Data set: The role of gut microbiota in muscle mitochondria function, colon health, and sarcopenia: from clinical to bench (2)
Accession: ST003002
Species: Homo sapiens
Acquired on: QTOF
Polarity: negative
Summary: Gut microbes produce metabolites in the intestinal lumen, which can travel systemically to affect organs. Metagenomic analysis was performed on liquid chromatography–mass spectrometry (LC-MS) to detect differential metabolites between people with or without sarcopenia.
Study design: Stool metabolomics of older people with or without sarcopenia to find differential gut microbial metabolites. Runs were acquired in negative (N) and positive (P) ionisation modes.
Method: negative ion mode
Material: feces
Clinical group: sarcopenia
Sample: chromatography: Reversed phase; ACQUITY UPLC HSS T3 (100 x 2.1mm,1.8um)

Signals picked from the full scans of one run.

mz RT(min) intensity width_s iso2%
201.025 7.85 5.3e2 24 -
509.338 7.85 4.5e2 2 -
198.907 7.85 3.7e2 16 -
425.245 7.86 1.4e3 3 38
452.264 7.86 1.0e3 4 -
497.293 7.87 1.2e3 10 -
553.318 7.87 3.3e2 5 -
417.263 7.88 6.6e2 3 -
407.279 7.88 2.6e2 4 -
195.933 7.89 5.2e2 21 -
101.002 7.89 3.1e2 7 -
487.340 7.90 4.6e2 3 -
239.164 7.90 3.7e2 2 -
523.362 7.90 2.9e2 10 -
903.448 7.91 3.2e2 2 -
539.355 7.91 2.9e2 10 -
171.104 7.91 2.8e2 5 -
551.302 7.91 2.7e2 3 -
930.466 7.92 4.6e2 3 -
634.888 7.92 3.3e2 46 -
193.815 7.92 2.7e2 4 -
227.165 7.93 1.2e3 24 -
230.184 7.94 6.2e2 19 -
364.938 7.94 3.8e2 31 -
408.250 7.94 3.8e2 2 -
475.212 7.96 4.1e2 6 -
211.000 7.96 3.0e2 3 -
556.383 7.98 5.9e2 3 -
387.253 7.98 4.9e2 3 -
539.207 7.98 4.2e2 5 -
529.364 7.98 3.6e2 2 -
197.769 7.98 3.4e2 4 -
241.216 7.99 1.1e3 5 -
892.496 7.99 3.4e2 2 -
499.915 7.99 3.3e2 15 -
538.194 7.99 1.2e3 2 -
185.154 7.99 1.1e3 12 -
523.238 7.99 8.3e2 5 -
877.529 7.99 5.4e2 3 -
536.230 7.99 3.5e2 2 -
